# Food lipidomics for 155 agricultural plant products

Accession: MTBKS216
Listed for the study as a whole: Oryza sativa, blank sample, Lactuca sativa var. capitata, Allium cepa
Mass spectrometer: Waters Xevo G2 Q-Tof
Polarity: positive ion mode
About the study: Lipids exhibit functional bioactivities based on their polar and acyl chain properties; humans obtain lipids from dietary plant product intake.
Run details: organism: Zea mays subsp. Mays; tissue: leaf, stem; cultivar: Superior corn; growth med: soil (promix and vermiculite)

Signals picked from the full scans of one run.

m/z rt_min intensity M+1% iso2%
391.284 0.08 7.8e2 - -
129.100 0.08 5.8e2 - -
237.172 0.08 5.0e2 - -
251.187 0.09 1.2e3 - -
119.089 0.12 1.5e3 - -
199.172 0.13 5.6e2 - -
149.030 0.13 5.1e2 - -
123.058 0.14 5.7e2 - -
114.093 0.16 6.9e2 - -
103.959 0.17 5.2e2 - -
241.200 0.17 4.7e2 - -
193.145 0.18 7.1e2 - -
119.093 0.19 1.3e3 - -
149.023 0.20 9.4e2 - -
184.082 0.22 7.3e2 - -
391.278 0.22 5.6e2 - -
121.066 0.25 1.3e3 - -
235.158 0.25 1.2e3 - -
195.123 0.25 1.2e3 - -
115.088 0.25 9.4e2 - -
258.112 0.25 8.2e2 - -
180.091 0.25 7.0e2 - -
151.099 0.28 2.2e3 - -
145.051 0.28 2.1e3 - -
611.162 0.28 1.9e3 - -
193.143 0.28 8.0e2 - -
421.144 0.32 1.6e3 - -
344.241 0.32 1.3e3 - -
135.106 0.32 1.3e3 - -
139.046 0.32 1.3e3 - -
213.115 0.32 1.1e3 - -
130.051 0.32 8.6e2 - -
563.165 0.32 7.7e2 - -
153.130 0.32 6.9e2 - -
167.087 0.32 5.2e2 - -
449.115 0.35 1.8e3 - -
209.153 0.35 1.5e3 - -
139.040 0.35 1.4e3 - -
195.137 0.35 1.2e3 - -
163.132 0.35 1.2e3 - -
135.117 0.35 1.0e3 - -
147.046 0.35 9.6e2 - -
703.196 0.35 9.5e2 - -
134.117 0.35 8.9e2 - -
185.121 0.35 6.1e2 - -
228.160 0.38 1.8e3 - -
212.168 0.38 1.3e3 - -
231.153 0.38 1.2e3 - -
335.210 0.38 1.0e3 - -
297.169 0.38 9.1e2 - -
163.134 0.38 8.1e2 - -
674.200 0.38 7.5e2 - -
355.111 0.38 4.8e2 - -
564.333 0.41 2.0e3 - -
239.164 0.41 1.1e3 - -
178.125 0.41 1.0e3 - -
332.208 0.41 7.4e2 - -
235.180 0.41 7.1e2 - -
173.118 0.41 4.8e2 - -
129.104 0.42 1.3e3 - -
161.063 0.42 1.3e3 - -
237.182 0.42 1.2e3 - -
163.077 0.42 1.1e3 - -
187.129 0.42 1.1e3 - -
177.130 0.43 1.1e3 - -
179.144 0.45 2.2e3 - -
175.149 0.45 2.2e3 - -
149.134 0.45 2.1e3 - -
296.222 0.45 1.0e3 - -
119.089 0.45 1.0e3 - -
159.119 0.45 9.6e2 - -
177.056 0.45 7.0e2 - -
171.119 0.48 1.9e3 - -
199.134 0.48 1.7e3 - -
181.124 0.48 1.6e3 - -
139.053 0.48 1.4e3 - -
159.112 0.48 8.0e2 - -
189.127 0.51 1.7e3 - -
161.133 0.51 1.3e3 - -
147.119 0.51 1.1e3 - -
283.181 0.51 8.9e2 - -
114.095 0.51 7.0e2 - -
188.965 0.51 6.8e2 - -
237.158 0.51 6.3e2 - -
149.027 0.53 5.3e2 - -
187.133 0.58 1.2e3 - -
119.093 0.58 8.4e2 - -
135.102 0.58 5.9e2 - -
487.183 0.58 5.5e2 - -
171.135 0.59 5.9e2 - -
184.103 0.61 1.2e3 - -
599.151 0.61 7.4e2 - -
257.188 0.61 6.1e2 - -
325.198 0.62 5.6e2 - -
185.106 0.63 1.6e3 13 -
564.338 0.63 5.6e2 - -
284.184 0.63 5.4e2 - -
269.164 0.65 1.9e3 - -
226.199 0.69 1.6e3 - -
595.162 0.69 6.8e2 - -
193.143 0.69 4.9e2 - -
257.186 0.69 4.8e2 - -
288.290 0.72 9.9e2 - -
241.205 0.72 5.6e2 - -
199.140 0.74 8.6e2 - -
256.226 0.75 1.8e3 - -
213.150 0.75 1.4e3 - -
139.049 0.75 1.2e3 - -
197.002 0.75 6.0e2 - -
253.173 0.75 5.8e2 - -
199.171 0.75 5.4e2 - -
239.166 0.76 6.5e2 - -
195.146 0.76 6.0e2 - -
146.984 0.77 1.4e3 - -
342.267 0.77 1.3e3 - -
253.179 0.77 4.8e2 - -
181.124 0.79 1.5e3 16 -
317.230 0.79 1.1e3 - -
172.172 0.79 7.2e2 - -
257.191 0.79 6.7e2 - -
199.134 0.79 6.6e2 - -
134.122 0.79 5.5e2 - -
257.170 0.81 9.4e2 - -
288.293 0.83 9.6e2 - -
257.158 0.85 5.7e2 - -
203.125 0.85 4.9e2 - -
292.200 0.86 4.8e2 - -
171.155 0.88 1.2e3 - -
163.133 0.90 5.1e2 - -
182.189 0.90 4.6e2 - -
134.116 0.91 6.7e2 - -
219.168 0.91 5.2e2 - -
394.258 0.92 8.6e2 - -
331.190 0.92 6.6e2 - -
226.183 0.92 5.5e2 - -
135.104 0.92 5.1e2 - -
193.161 0.92 5.0e2 - -
331.166 0.94 1.8e3 - -
188.960 0.96 2.1e3 - -
295.226 0.96 1.6e3 - -
220.173 0.97 1.4e3 - -
119.090 0.97 1.0e3 - -
171.151 0.99 1.2e3 - -
129.103 1.00 9.0e2 - -
146.979 1.00 6.7e2 - -
235.175 1.01 6.7e2 - -
241.213 1.02 5.6e2 - -
221.120 1.04 8.6e2 - -
595.155 1.04 5.4e2 - -
426.287 1.04 4.7e2 - -
151.095 1.04 4.6e2 - -
199.173 1.05 9.7e2 - -
277.181 1.05 5.8e2 - -
408.301 1.05 5.5e2 - -
177.056 1.06 9.3e2 - -
157.133 1.06 4.8e2 - -
279.166 1.07 8.4e2 - -
408.293 1.08 9.5e2 - -
149.024 1.08 7.6e2 - -
163.136 1.08 5.1e2 - -
181.130 1.08 4.6e2 - -
163.076 1.08 1.3e3 - -
326.236 1.08 8.6e2 - -
309.208 1.09 1.8e3 - -
171.147 1.09 1.3e3 - -
251.181 1.10 1.6e3 - -
291.199 1.10 1.3e3 - -
596.307 1.10 1.3e3 - -
599.411 1.11 1.8e3 - -
228.189 1.11 1.4e3 13 -
331.192 1.11 8.9e2 29 -
391.284 1.11 7.3e2 - -
296.220 1.11 7.2e2 - -
331.187 1.13 1.8e3 - -
364.269 1.13 1.2e3 - -
369.227 1.13 6.3e2 - -
227.196 1.14 6.5e2 - -
347.252 1.15 5.8e2 - -
139.052 1.16 1.5e3 - -
119.092 1.16 1.2e3 - -
207.159 1.16 4.8e2 - -
193.146 1.16 4.6e2 - -
219.179 1.19 1.5e3 - -
146.980 1.19 9.0e2 - -
391.262 1.19 7.0e2 - -
407.280 1.21 1.2e3 19 -
129.105 1.21 8.0e2 - -
331.168 1.23 1.5e3 - -
298.203 1.23 7.9e2 - -
257.188 1.23 6.3e2 - -
317.282 1.23 5.5e2 - -
149.929 1.25 1.6e3 - -
333.182 1.25 9.1e2 - -
342.262 1.25 8.8e2 - -
335.259 1.25 5.3e2 - -
121.041 1.25 5.0e2 - -
241.191 1.27 9.8e2 - -
114.093 1.27 6.6e2 - -
325.233 1.27 5.1e2 - -
267.172 1.31 1.7e3 - -
